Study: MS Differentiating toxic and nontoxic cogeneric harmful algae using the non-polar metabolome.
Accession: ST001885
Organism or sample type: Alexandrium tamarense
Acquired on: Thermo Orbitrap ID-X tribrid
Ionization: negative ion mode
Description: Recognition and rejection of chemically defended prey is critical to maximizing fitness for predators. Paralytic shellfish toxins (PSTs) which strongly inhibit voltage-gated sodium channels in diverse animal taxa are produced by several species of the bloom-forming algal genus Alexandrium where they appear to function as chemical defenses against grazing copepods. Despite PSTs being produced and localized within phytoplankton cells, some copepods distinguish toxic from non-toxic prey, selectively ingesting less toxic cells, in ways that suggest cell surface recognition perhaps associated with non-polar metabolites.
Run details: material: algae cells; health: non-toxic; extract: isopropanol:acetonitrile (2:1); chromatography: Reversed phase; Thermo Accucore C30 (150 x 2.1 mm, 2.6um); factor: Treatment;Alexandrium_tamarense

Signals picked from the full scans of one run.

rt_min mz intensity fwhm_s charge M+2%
6.15 566.551 2.5e5 4 1 -
6.15 712.483 1.2e5 4 - -
6.15 677.545 1.1e5 3 1 -
6.15 566.544 7.9e4 5 - -
6.16 997.579 2.8e5 7 1 -
6.16 1606.130 8.7e4 4 - -
6.16 1063.564 1.8e5 6 - -
6.16 1966.157 1.7e5 6 - -
6.16 1018.513 1.0e5 4 - -
6.16 1109.555 1.0e5 4 1 -
6.16 1533.125 9.0e4 4 - -
6.16 1331.849 7.5e4 8 - -
6.16 1175.577 7.4e4 7 - -
6.17 818.592 3.1e5 6 1 17
6.17 1108.588 1.3e5 7 - -
6.18 1962.150 3.6e5 4 1 -
6.18 1161.562 1.8e5 7 - -
6.18 1143.571 1.4e5 7 1 -
6.18 1534.128 1.4e5 4 - -
6.18 1111.497 1.1e5 6 1 -
6.18 1215.534 1.0e5 8 - -
6.18 1085.537 9.4e4 6 1 -
6.18 1094.574 8.9e4 6 - -
6.18 1045.699 8.3e4 3 - -
6.18 1141.529 7.6e4 5 - -
6.19 1028.561 2.6e5 6 1 -
6.19 1576.132 2.6e5 4 1 99
6.19 173.435 2.2e5 5 - -
6.19 1952.145 1.4e5 4 1 -
6.19 1967.160 1.1e5 3 - -
6.19 1225.575 1.0e5 5 1 -
6.19 1160.501 9.9e4 5 - -
6.19 1193.568 9.4e4 7 - -
6.19 1191.740 8.3e4 9 - -
6.19 1002.476 7.9e4 3 - -
6.19 1176.581 7.7e4 6 - -
6.19 1189.593 7.4e4 6 - -
6.20 1266.675 1.3e5 7 1 -
6.20 1069.530 1.3e5 5 1 -
6.20 1055.561 1.2e5 4 1 -
6.20 1207.585 1.1e5 7 - -
6.20 1066.578 1.0e5 6 1 -
6.20 1099.550 1.0e5 5 - -
6.20 698.381 9.8e4 3 - -
6.20 351.008 9.6e4 11 - -
6.20 1257.582 7.8e4 6 - -
6.21 1147.547 3.4e5 7 1 52
6.21 1418.749 2.6e5 4 1 -
6.21 173.436 1.4e5 2 - -
6.21 1259.749 1.3e5 7 1 -
6.21 1003.551 1.3e5 4 - -
6.21 1162.565 1.0e5 7 - -
6.21 1121.698 1.0e5 5 - -
6.22 1123.554 2.1e5 6 1 -
6.22 1004.543 1.8e5 7 1 -
6.22 1083.564 1.5e5 7 - -
6.22 1143.541 7.9e4 5 - -
6.23 1097.731 2.0e5 5 1 30
6.24 927.550 2.4e5 6 1 -
6.24 1265.672 1.3e5 6 - -
6.24 1903.094 1.1e5 3 1 -
6.24 1112.568 7.9e4 7 - -
6.25 1266.793 3.4e5 4 1 -
6.25 933.683 1.7e5 6 1 -
6.25 723.535 1.6e5 8 - -
6.25 1848.082 1.4e5 3 1 -
6.25 949.495 1.3e5 3 1 -
6.25 305.003 7.6e4 27 - -
6.26 1047.682 3.2e5 4 1 19
6.26 1321.329 1.4e5 3 1 -
6.26 1322.750 9.7e4 4 1 -
6.26 661.030 7.5e4 12 - -
6.26 1765.953 7.1e4 4 - -
6.27 695.547 1.5e5 4 1 -
6.28 1956.066 2.3e5 9 - -
6.28 1064.664 8.4e4 4 1 -
6.28 996.676 2.2e5 4 1 -
6.28 692.340 8.9e4 4 - -
6.29 401.005 7.4e4 12 - -
6.30 1957.065 1.9e5 9 - -
6.30 1954.063 1.4e5 9 1 -
6.30 980.462 8.8e4 4 - -
6.31 1117.463 9.1e4 4 - -
6.32 1071.473 3.8e5 4 1 36
6.32 1945.977 2.1e5 3 1 -
6.32 977.462 2.1e5 4 1 55
6.32 992.488 1.8e5 5 1 -
6.32 1123.465 1.4e5 4 1 -
6.32 827.514 1.0e5 4 1 -
6.32 1026.469 9.2e4 4 - -
6.32 1025.467 8.2e4 4 - -
6.32 264.991 7.3e4 25 - -
6.33 1958.069 1.2e5 6 - -
6.33 220.984 8.8e4 6 - -
6.34 757.543 2.3e5 6 1 -
6.34 825.531 1.9e5 5 1 -
6.34 756.547 8.2e4 4 - -
6.34 383.014 7.5e4 16 - -
6.35 1381.863 1.3e5 6 1 44
6.35 368.999 9.3e4 4 - -
6.36 1123.713 2.6e5 4 1 39
6.36 995.576 2.2e5 4 1 -
6.36 1481.893 1.5e5 4 1 34
6.38 1215.734 1.1e5 4 1 -
6.38 1959.067 7.3e4 2 - -
6.39 1031.439 2.7e5 6 1 108
6.39 1370.747 1.0e5 4 1 -
6.39 351.008 7.4e4 4 - -
6.41 1147.546 2.0e5 4 1 46
6.41 1259.749 1.5e5 6 - -
6.41 1108.588 1.1e5 4 1 -
6.41 1143.572 9.5e4 3 1 -
6.41 336.993 9.2e4 18 - -
6.41 1028.561 3.2e5 4 1 -
6.41 1348.765 2.2e5 6 1 33
6.41 1111.565 8.8e4 4 - -
6.41 1123.555 8.6e4 3 1 -
6.42 1161.562 9.5e4 3 - -
6.42 815.626 8.8e4 4 - -
6.42 316.986 8.8e4 9 - -
6.42 1094.574 8.8e4 3 - -
6.42 1215.533 7.7e4 2 1 -
6.42 230.987 7.6e4 13 - -
6.42 170.833 7.2e4 7 - -
6.43 1316.808 3.0e5 4 1 45
6.43 1071.715 1.7e5 4 1 -
6.43 159.975 1.4e5 5 - -
6.43 370.994 1.0e5 7 - -
6.43 1260.752 9.4e4 5 1 -
6.43 295.001 8.4e4 4 - -
6.44 724.503 3.0e5 3 - -
6.44 1361.962 2.1e5 3 1 61
6.44 1413.900 1.1e5 5 1 -
6.44 401.005 9.2e4 36 - -
6.44 533.043 9.1e4 40 - -
6.44 771.489 8.5e4 2 - -
6.44 1141.686 8.5e4 4 1 -
6.44 312.992 8.0e4 61 - -
6.44 833.652 7.3e4 4 - -
6.45 1407.879 3.1e5 3 1 -
6.45 1580.080 8.9e4 3 - -
6.46 719.532 3.0e5 3 1 -
6.46 1307.847 2.9e5 4 1 41
6.46 1169.919 1.6e5 4 1 -
6.46 1026.589 9.2e4 5 - -
6.47 1210.005 3.1e5 3 1 33
6.47 927.469 1.9e5 3 1 33
6.47 1242.793 1.1e5 3 1 -
6.47 975.682 1.1e5 3 1 -
6.47 673.526 9.7e4 3 - -
6.47 1025.586 7.8e4 8 - -
6.47 1045.603 7.5e4 3 - -
6.47 643.039 7.4e4 18 - -
6.48 1520.105 2.4e5 3 1 71
6.48 1236.020 2.4e5 4 1 -
6.48 719.583 1.5e5 3 - -
6.48 750.519 1.3e5 4 - -
6.48 1001.506 1.2e5 4 1 -
6.48 953.529 1.0e5 3 1 -
6.48 316.948 9.2e4 4 - -
6.48 1115.703 8.8e4 4 - -
6.48 844.595 8.6e4 6 - -
6.48 180.973 7.1e4 8 - -
6.49 293.176 3.8e5 11 1 -
6.49 248.961 3.0e5 5 - -
6.49 1028.605 2.2e5 3 1 -
6.49 830.621 2.1e5 3 1 -
6.49 543.504 2.0e5 3 - -
6.49 667.509 1.7e5 3 - -
6.49 969.524 1.5e5 4 - -
6.49 174.956 1.5e5 33 - -
6.49 1262.037 1.1e5 3 1 -
6.49 755.539 9.5e4 3 - -
6.49 365.004 8.7e4 47 - -
6.49 467.448 8.3e4 7 - -
6.49 710.594 8.3e4 3 - -
6.49 990.604 7.7e4 3 - -
6.49 351.008 7.4e4 6 - -
6.50 809.575 3.1e5 4 1 -
6.50 944.614 1.9e5 3 1 -
6.50 765.568 1.8e5 3 1 -
6.50 639.520 1.6e5 3 1 -
6.50 1062.065 1.5e5 2 - -
6.50 743.677 8.1e4 3 - -
6.50 368.999 8.1e4 6 - -
6.51 621.518 1.7e5 4 1 -
6.51 723.578 1.2e5 6 - -
6.51 977.640 1.1e5 4 1 -
6.52 1006.713 1.6e5 4 1 -
6.52 259.002 1.5e5 27 - -
6.52 875.678 1.4e5 4 1 -
6.52 775.646 1.2e5 3 - -
6.52 1039.602 9.6e4 3 1 -
6.52 479.091 8.7e4 9 - -
6.52 1481.895 8.7e4 4 1 -
6.52 547.059 8.1e4 24 - -
6.52 413.005 8.0e4 23 - -
6.52 213.015 7.9e4 12 - -
6.52 527.016 7.6e4 15 - -
6.52 452.998 7.6e4 74 - -
6.52 284.997 7.5e4 40 - -
6.52 415.021 7.5e4 18 - -
6.52 955.544 7.4e4 3 - -
6.53 877.608 3.6e5 4 1 -
6.53 345.104 2.5e5 13 - -
6.53 1331.847 1.7e5 4 1 32
6.53 1152.716 1.2e5 3 1 -
6.53 337.029 1.2e5 13 - -
6.53 715.573 1.1e5 4 - -
6.53 368.999 9.3e4 9 - -
6.53 226.995 9.3e4 16 - -
6.53 581.022 7.4e4 38 2 -
6.53 383.014 7.1e4 21 - -
6.53 693.036 7.0e4 20 - -
6.53 623.573 2.6e5 3 1 -
6.53 961.638 1.6e5 3 1 -
6.53 596.562 1.0e5 3 - -
6.53 675.666 8.9e4 6 - -
6.53 351.008 8.4e4 14 - -
6.53 611.033 7.7e4 55 - -
6.53 517.011 7.6e4 15 - -
6.53 209.004 7.1e4 17 - -
6.54 925.693 8.2e4 8 - -
6.54 1281.831 7.4e4 3 - -
6.55 1395.348 3.3e5 4 - -
6.55 719.532 1.9e5 4 - -
6.55 907.602 1.2e5 4 1 -
6.55 515.052 7.3e4 9 - -
6.56 1125.729 3.6e5 3 1 26
6.56 1017.501 2.6e5 6 1 39
6.56 1358.747 1.6e5 5 1 34
6.56 437.023 1.6e5 12 - -
6.56 1268.808 1.5e5 4 1 41
6.56 876.380 1.3e5 4 - -
6.56 1348.765 8.7e4 3 1 -
6.56 521.138 7.1e4 12 - -
6.57 1165.718 3.7e5 4 1 33
6.57 1233.705 9.7e4 2 1 -
6.57 1049.697 8.7e4 4 - -
6.58 1050.701 9.9e4 4 - -
6.58 447.007 7.8e4 28 - -
6.58 513.020 7.5e4 27 - -
6.61 1071.715 3.6e5 4 1 -
6.61 726.625 9.2e4 3 - -
6.62 737.594 1.6e5 8 1 -
6.62 1324.766 1.3e5 3 1 -
6.62 1025.698 9.8e4 3 1 -
6.62 1355.895 8.3e4 6 1 -
6.62 1039.602 7.3e4 3 1 -
6.63 953.529 1.7e5 8 1 -
6.63 930.705 1.6e5 3 1 -
6.63 1023.715 1.5e5 3 1 -
6.63 1061.451 1.5e5 3 1 83
6.63 159.975 1.4e5 3 - -
6.63 1025.587 1.2e5 4 - -
6.64 1053.618 3.5e5 3 1 32
6.64 1175.745 3.4e5 3 1 41
6.64 969.524 2.1e5 4 1 -
6.64 1155.737 2.1e5 3 1 -
6.64 170.833 1.8e5 3 - -
6.64 1026.590 1.4e5 3 - -
6.64 172.830 1.3e5 3 - -
6.64 168.836 1.2e5 3 - -
6.64 1028.568 1.0e5 2 2 -
6.64 1240.919 9.8e4 2 1 -
6.64 1061.624 9.4e4 2 1 -
6.64 1605.907 7.8e4 2 - -
6.64 545.026 7.4e4 48 - -
6.64 381.019 7.2e4 5 - -
6.65 1437.887 2.7e5 3 1 33
6.65 1169.919 2.2e5 4 1 34
6.65 1451.902 1.6e5 3 1 -
6.65 1281.832 9.5e4 3 - -
6.65 595.021 8.8e4 12 - -
6.65 674.886 3.9e5 4 2 -
6.65 1011.608 3.3e5 3 1 24
6.65 1005.597 1.4e5 3 1 -
6.65 231.932 1.2e5 6 - -
6.65 1203.654 8.8e4 4 - -
6.66 1073.731 3.9e5 4 1 -
6.66 1099.746 2.2e5 3 - -
6.66 825.662 1.5e5 5 1 -
6.66 1672.138 8.6e4 3 - -
6.68 1079.714 3.2e5 4 1 -
6.68 199.805 1.5e5 4 - -
6.68 367.003 8.3e4 6 - -
6.69 197.808 3.6e5 4 - -
6.69 195.811 2.5e5 4 - -
6.69 799.646 1.7e5 3 1 -
6.69 1049.731 1.6e5 3 1 -
6.69 983.539 1.5e5 3 1 -
6.69 1013.578 1.4e5 3 - -
6.69 1211.689 1.4e5 4 1 -
6.70 975.682 2.9e5 3 1 -
6.70 1469.367 2.7e5 3 1 -
6.70 449.007 1.1e5 2 - -
6.70 1476.829 9.8e4 3 1 -
6.71 1987.434 2.0e5 3 1 92
6.71 813.480 1.5e5 2 - -
6.71 844.595 1.4e5 3 1 -
6.71 1336.882 1.1e5 3 - -
6.71 381.019 7.2e4 4 - -
6.72 975.533 1.3e5 3 1 -
6.72 811.464 1.1e5 3 1 -
6.73 946.692 4.1e5 4 1 31
6.73 1182.826 2.2e5 4 1 39
6.74 1936.429 1.3e5 3 1 84
6.74 173.436 9.7e4 7 - -
6.75 1045.804 1.9e5 4 1 28
6.75 587.013 9.7e4 6 - -
6.76 1045.532 3.2e5 4 1 -
6.76 1003.713 3.1e5 3 1 20
6.76 903.636 1.6e5 3 - -
6.76 1029.537 1.1e5 3 - -
6.76 1092.695 1.0e5 5 - -
6.76 801.662 8.4e4 4 - -
6.77 1409.894 4.1e5 4 1 31
6.77 856.689 1.8e5 4 1 -
6.77 720.371 1.6e5 3 1 -
6.77 904.640 1.4e5 3 1 -
6.77 1048.533 8.2e4 3 - -
6.77 485.005 7.4e4 27 - -
6.77 641.044 7.0e4 19 - -
6.78 1544.386 4.0e5 3 1 69
6.78 1101.762 2.3e5 3 1 34
6.78 1143.734 1.7e5 4 1 -
6.79 1543.386 2.0e5 3 - -
6.79 1227.809 1.6e5 4 1 -
6.79 1360.882 1.2e5 3 1 -
6.79 1092.483 7.9e4 4 - -
6.80 1059.820 2.8e5 3 1 19
6.80 1089.482 7.7e4 4 1 -
6.81 959.740 9.2e4 4 - -
6.82 1133.752 1.1e5 3 1 -
6.82 1161.739 1.0e5 4 1 -
6.82 1091.480 1.0e5 3 - -
6.82 925.570 8.0e4 3 - -
6.83 1157.752 1.9e5 3 1 -
6.83 803.677 1.9e5 3 1 -
6.83 977.709 1.1e5 5 1 -
6.83 1261.737 9.2e4 4 1 -
6.83 1219.765 8.8e4 3 - -
6.83 481.013 8.4e4 19 - -
6.83 367.003 7.3e4 8 - -
6.83 417.000 7.1e4 3 - -
6.84 1020.608 2.1e5 3 1 -
6.84 1093.719 1.9e5 3 1 -
6.84 1012.574 1.8e5 3 - -
6.84 1056.773 1.7e5 3 1 -
6.84 1722.301 1.0e5 2 - -
6.84 717.713 1.0e5 4 1 -
6.84 481.463 1.0e5 6 - -
6.84 527.036 7.5e4 27 - -
6.85 231.932 1.8e5 4 - -
6.85 495.479 1.1e5 5 1 -
6.85 957.683 8.5e4 3 - -
6.85 381.018 8.0e4 7 - -
6.85 1350.830 7.9e4 3 - -
6.85 537.526 7.7e4 17 - -
6.85 765.625 7.3e4 3 - -
6.85 816.577 7.2e4 7 - -
6.86 509.495 1.0e5 10 - -
6.87 1617.404 2.2e5 3 1 -
6.87 607.578 1.8e5 4 1 -
6.87 1028.728 1.4e5 6 - -
6.87 709.031 8.2e4 33 - -
6.87 1119.734 7.7e4 3 - -
6.87 317.006 7.2e4 9 - -
6.88 1129.784 2.4e5 3 1 -
6.88 917.652 1.4e5 3 1 -
6.88 1222.857 1.2e5 4 1 -
6.88 1129.760 1.0e5 3 1 -
6.90 969.524 1.4e5 3 - -
6.90 1089.482 9.8e4 4 - -
6.90 531.011 7.1e4 28 - -
6.90 853.693 2.3e5 5 1 -
6.90 1106.789 1.9e5 3 1 31
6.90 1006.757 1.8e5 4 1 -
6.90 1091.480 1.0e5 3 1 -
6.90 348.992 8.5e4 12 - -
6.90 351.008 8.4e4 12 - -
6.90 609.037 7.7e4 30 - -
6.91 978.754 1.0e5 3 1 -
6.91 754.657 7.9e4 4 - -
6.92 1210.857 3.2e5 3 1 36
6.92 551.037 7.2e4 6 - -
6.93 728.641 1.4e5 3 1 -
6.93 1205.825 1.1e5 2 1 -
6.93 273.017 1.0e5 8 - -
6.93 1103.778 8.1e4 4 1 -
6.94 293.176 3.0e5 33 1 -
6.94 1692.426 2.0e5 3 1 78
6.94 159.975 1.1e5 3 - -
6.94 1691.424 1.0e5 3 - -
6.94 1222.909 9.1e4 4 1 -
6.94 479.091 8.0e4 14 - -
6.94 1304.861 7.2e4 4 - -
6.95 1073.836 2.6e5 4 1 33
6.95 248.961 2.4e5 6 - -
6.96 844.595 3.6e5 2 1 -
